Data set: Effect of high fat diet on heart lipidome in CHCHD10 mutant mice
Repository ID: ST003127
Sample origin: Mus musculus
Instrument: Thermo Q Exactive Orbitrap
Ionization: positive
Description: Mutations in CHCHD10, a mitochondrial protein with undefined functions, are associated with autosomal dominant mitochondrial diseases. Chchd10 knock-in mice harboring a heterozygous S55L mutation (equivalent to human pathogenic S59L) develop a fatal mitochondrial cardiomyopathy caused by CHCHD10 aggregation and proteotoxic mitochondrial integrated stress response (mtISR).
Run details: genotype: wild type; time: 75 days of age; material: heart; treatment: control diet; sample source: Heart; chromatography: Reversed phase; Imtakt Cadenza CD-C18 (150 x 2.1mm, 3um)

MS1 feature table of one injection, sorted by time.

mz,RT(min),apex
792.5553,27.40,1.1e6
782.5707,27.40,9.1e5
788.6177,27.40,8.8e5
786.6019,27.40,7.4e5
393.2979,27.40,5.7e5
832.5844,27.40,5.1e5
758.5706,27.40,5.1e5
812.6569,27.40,4.7e5
768.5556,27.40,4.4e5
784.5850,27.40,4.3e5
817.6124,27.40,3.5e5
447.9044,27.40,3.0e5
776.5598,27.40,2.7e5
734.5712,27.40,2.7e5
795.6308,27.40,2.3e5
787.6699,27.40,2.3e5
430.9141,27.42,8.0e5
566.8897,27.42,5.5e5
498.9018,27.42,5.5e5
362.9265,27.42,5.4e5
702.8646,27.42,5.1e5
634.8772,27.42,4.2e5
838.8395,27.42,3.1e5
583.8800,27.42,2.3e5
770.8523,27.44,3.4e5
497.4802,27.44,3.2e5
331.9890,27.44,2.9e5
395.4112,27.44,2.7e5
608.8776,27.46,3.2e5
540.8899,27.46,2.4e5
409.2714,27.48,3.3e5
932.1094,27.52,1.2e6
931.7083,27.52,7.7e5
1165.1355,27.52,6.9e5
1164.3832,27.52,5.4e5
900.8000,27.52,5.1e5
1168.3807,27.52,4.6e5
931.5064,27.52,4.5e5
1121.4618,27.52,4.0e5
1118.7477,27.52,3.4e5
938.7070,27.52,2.5e5
934.7057,27.52,2.4e5
923.7460,27.52,2.3e5
895.7146,27.52,2.3e5
1170.1301,27.52,2.2e5
1119.1766,27.52,2.2e5
1119.3172,27.52,2.2e5
897.7306,27.52,2.1e5
790.5366,27.55,3.5e6
768.5527,27.55,3.3e6
703.5738,27.55,3.0e6
792.5873,27.55,2.6e6
748.5264,27.55,2.5e6
904.5898,27.55,1.8e6
836.5456,27.55,1.7e6
732.5528,27.55,1.6e6
787.6653,27.55,1.6e6
804.5514,27.55,1.5e6
759.6350,27.55,1.4e6
856.5808,27.55,1.4e6
738.6457,27.55,1.4e6
776.5571,27.55,1.4e6
812.6537,27.55,1.4e6
828.5493,27.55,1.4e6
627.5342,27.55,1.3e6
753.6127,27.55,1.3e6
931.9085,27.55,1.2e6
731.6052,27.55,1.1e6
838.5565,27.55,1.1e6
599.5030,27.55,1.1e6
766.5726,27.55,1.0e6
1164.6342,27.55,9.9e5
813.6865,27.55,9.7e5
776.7589,27.55,9.0e5
852.5358,27.55,8.7e5
932.3096,27.55,8.5e5
854.5527,27.55,8.4e5
876.7992,27.55,8.2e5
774.5400,27.55,8.0e5
874.7839,27.55,7.6e5
872.5583,27.55,7.6e5
565.5659,27.55,7.5e5
870.5473,27.55,7.5e5
815.6979,27.55,7.2e5
812.5471,27.55,7.1e5
780.5508,27.55,6.8e5
880.5659,27.55,6.8e5
744.5523,27.55,6.7e5
814.6294,27.55,6.6e5
902.8148,27.55,6.4e5
577.5185,27.55,6.2e5
848.7686,27.55,6.2e5
820.5835,27.55,6.2e5
777.0927,27.55,6.2e5
850.5940,27.55,6.0e5
844.5226,27.55,5.8e5
816.5871,27.55,5.6e5
850.7839,27.55,5.5e5
795.6316,27.55,5.5e5
898.5803,27.55,5.2e5
866.5893,27.55,5.1e5
801.6830,27.55,5.1e5
818.6072,27.55,5.0e5
822.5623,27.55,4.8e5
537.5349,27.55,4.8e5
935.1069,27.55,4.8e5
779.4242,27.55,4.8e5
934.9066,27.55,4.7e5
752.5578,27.55,4.7e5
740.5215,27.55,4.7e5
829.7970,27.55,4.7e5
932.5099,27.55,4.6e5
796.6312,27.55,4.6e5
1121.0322,27.55,4.5e5
776.5917,27.55,4.4e5
824.5803,27.55,4.4e5
746.6040,27.55,4.3e5
846.5427,27.55,4.3e5
601.5190,27.55,4.2e5
513.5368,27.55,4.2e5
785.6494,27.55,4.0e5
746.5672,27.55,3.9e5
1119.0333,27.55,3.9e5
757.6211,27.55,3.9e5
524.3714,27.55,3.8e5
756.5525,27.55,3.7e5
1168.1298,27.55,3.6e5
779.2573,27.55,3.5e5
603.5349,27.55,3.4e5
797.5867,27.55,3.4e5
811.6661,27.55,3.4e5
862.6308,27.55,3.3e5
822.7527,27.55,3.3e5
744.5888,27.55,3.3e5
773.6520,27.55,3.3e5
798.5314,27.55,3.2e5
774.5965,27.55,3.2e5
1116.6055,27.55,3.2e5
1121.3182,27.55,3.0e5
608.3904,27.55,2.8e5
1164.1333,27.55,2.8e5
1118.8907,27.55,2.8e5
1116.7480,27.55,2.8e5
1117.0309,27.55,2.7e5
742.5358,27.55,2.7e5
872.7693,27.55,2.6e5
909.5463,27.55,2.6e5
576.5707,27.55,2.4e5
593.5971,27.55,2.4e5
1123.6016,27.55,2.4e5
1116.4627,27.55,2.3e5
804.5891,27.55,2.3e5
1125.8876,27.55,2.3e5
840.6859,27.55,2.2e5
898.7844,27.55,2.2e5
776.4246,27.55,2.2e5
935.3084,27.57,3.5e5
935.5080,27.57,3.3e5
1121.1747,27.57,2.3e5
830.5682,27.61,1.4e6
496.3400,27.63,2.5e5
830.5707,27.73,9.2e5
